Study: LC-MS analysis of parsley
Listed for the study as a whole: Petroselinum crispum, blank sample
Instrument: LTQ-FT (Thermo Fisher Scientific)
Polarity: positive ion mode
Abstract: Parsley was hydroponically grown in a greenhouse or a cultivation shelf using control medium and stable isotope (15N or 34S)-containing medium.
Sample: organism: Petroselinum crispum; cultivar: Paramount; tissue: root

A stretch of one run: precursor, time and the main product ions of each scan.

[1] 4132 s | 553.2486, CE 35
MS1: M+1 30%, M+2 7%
201.084:4
277.150:100
278.242:24
311.114:4
405.285:51
406.271:20
423.061:17
424.225:6
477.297:10
478.359:5
535.520:4
536.459:3

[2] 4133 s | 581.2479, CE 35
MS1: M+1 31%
281.140:11
301.133:17
367.188:7
369.175:13
387.188:24
388.317:8
406.334:9
411.252:15
413.206:17
429.247:9
433.281:58
434.324:17
451.319:22
517.369:7
521.341:14
535.426:17
563.310:100
564.438:30

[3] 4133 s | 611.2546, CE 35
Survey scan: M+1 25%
235.086:4
273.233:5
275.319:9
277.272:9
317.297:12
403.253:29
405.321:20
421.270:45
463.261:65
475.458:10
480.537:6
481.247:11
507.482:4
535.243:11
550.493:22
551.355:100
592.328:5
593.452:13

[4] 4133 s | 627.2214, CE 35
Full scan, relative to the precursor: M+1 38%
319.017:4
443.308:5
461.157:4
477.316:27
478.324:100
479.438:38
608.953:5
609.604:5

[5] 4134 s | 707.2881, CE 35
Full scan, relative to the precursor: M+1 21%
229.151:13
301.207:4
319.260:6
327.285:14
331.363:4
345.287:20
359.389:13
363.186:15
376.320:10
377.398:100
414.464:4
415.327:12
461.210:4
503.417:37
521.248:34
601.425:5
688.677:17
689.426:67

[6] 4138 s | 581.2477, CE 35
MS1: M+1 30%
281.156:9
301.101:12
365.180:6
367.131:7
369.279:11
387.204:21
406.301:7
411.287:13
413.177:10
415.307:6
429.242:10
433.283:59
451.265:15
517.325:6
521.392:11
535.353:17
545.245:9
563.271:100

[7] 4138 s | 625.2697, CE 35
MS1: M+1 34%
477.262:100
495.236:4

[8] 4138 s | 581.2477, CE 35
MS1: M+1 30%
281.209:9
301.087:15
367.163:8
369.196:10
387.177:23
388.282:7
406.331:9
411.203:15
413.229:11
429.286:13
433.284:58
434.341:14
451.312:19
521.351:14
535.331:14
545.351:8
563.319:100
564.346:26

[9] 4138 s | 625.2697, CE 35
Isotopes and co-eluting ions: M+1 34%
477.320:100
478.410:27

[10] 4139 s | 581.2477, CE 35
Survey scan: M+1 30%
301.167:9
369.219:7
370.223:8
387.255:9
388.319:15
412.235:9
413.281:7
414.286:8
433.250:10
434.344:50
435.319:100
452.288:13
477.360:14
522.436:8
536.406:11
546.389:7
564.336:91
565.370:26

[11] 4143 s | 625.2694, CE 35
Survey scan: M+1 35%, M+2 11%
476.504:13
477.345:100

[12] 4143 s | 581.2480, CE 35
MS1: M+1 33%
281.157:10
301.220:15
367.253:8
369.255:16
387.220:25
393.198:8
405.282:9
406.306:9
411.158:15
413.325:12
429.228:13
433.298:63
451.382:22
521.266:17
535.387:15
545.422:9
562.635:11
563.325:100

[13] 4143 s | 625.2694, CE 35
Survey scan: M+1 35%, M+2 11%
477.360:100
478.315:26
495.133:4

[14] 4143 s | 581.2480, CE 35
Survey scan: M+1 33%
281.212:9
301.062:13
369.308:10
387.171:20
388.273:8
406.314:8
411.260:13
413.259:14
429.242:13
433.292:53
434.307:13
451.329:16
517.241:7
521.355:10
535.366:15
545.370:8
563.339:100
564.337:25

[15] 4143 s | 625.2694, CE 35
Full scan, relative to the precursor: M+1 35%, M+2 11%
477.351:24
478.349:100
479.329:29
496.299:3

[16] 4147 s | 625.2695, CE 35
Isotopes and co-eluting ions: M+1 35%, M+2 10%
477.328:100

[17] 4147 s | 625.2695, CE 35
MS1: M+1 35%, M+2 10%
477.336:100
478.339:24

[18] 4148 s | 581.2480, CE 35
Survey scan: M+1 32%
281.224:10
301.128:16
365.169:9
367.127:8
369.196:12
387.186:28
393.218:9
406.368:9
411.156:16
413.280:13
429.316:11
433.291:59
451.250:20
521.474:12
535.417:19
545.287:9
562.640:11
563.339:100

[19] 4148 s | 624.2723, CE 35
476.327:100
477.331:44

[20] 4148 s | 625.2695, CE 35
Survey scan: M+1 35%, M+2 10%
477.334:22
478.319:100
479.437:29
496.198:4

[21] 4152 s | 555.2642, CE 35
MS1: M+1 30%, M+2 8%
180.984:8
277.106:4
311.183:4
407.238:100
425.079:38
479.319:14

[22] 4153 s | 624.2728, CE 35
473.294:4
476.339:100
477.323:45
494.075:3
606.478:4

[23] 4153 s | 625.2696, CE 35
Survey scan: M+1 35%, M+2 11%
477.325:22
478.346:100
479.333:27
496.249:3

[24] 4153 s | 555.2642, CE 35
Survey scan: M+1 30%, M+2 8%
181.013:12
277.167:3
311.125:6
407.305:100
408.293:40
425.186:52
426.179:15
479.366:13
480.421:7
537.419:3

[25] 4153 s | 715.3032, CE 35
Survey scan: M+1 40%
239.145:7
257.164:4
275.134:22
404.329:6
405.300:51
422.361:4
423.204:16
630.567:5
631.425:27
660.807:4
661.529:13
679.210:12
696.496:25
697.315:100

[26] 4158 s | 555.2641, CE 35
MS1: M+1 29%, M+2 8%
181.021:8
277.211:3
311.221:4
407.229:100
424.403:5
425.293:34
479.368:14

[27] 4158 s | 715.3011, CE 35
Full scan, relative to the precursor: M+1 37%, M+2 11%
239.015:8
257.077:6
275.223:24
404.279:6
405.339:62
423.272:15
630.517:5
631.354:30
661.473:12
679.284:11
696.504:24
697.307:100

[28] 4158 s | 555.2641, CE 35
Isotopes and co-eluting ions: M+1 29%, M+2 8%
181.034:8
311.270:5
407.357:100
408.333:19
425.158:46
426.213:7
479.324:13

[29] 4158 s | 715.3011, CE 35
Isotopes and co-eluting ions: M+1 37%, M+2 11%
239.137:8
257.101:5
275.145:26
405.327:55
423.137:20
631.332:28
661.336:11
679.258:11
697.217:100
698.276:17

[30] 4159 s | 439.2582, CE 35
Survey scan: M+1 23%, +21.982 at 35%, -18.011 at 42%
403.380:7
420.493:10
421.341:100
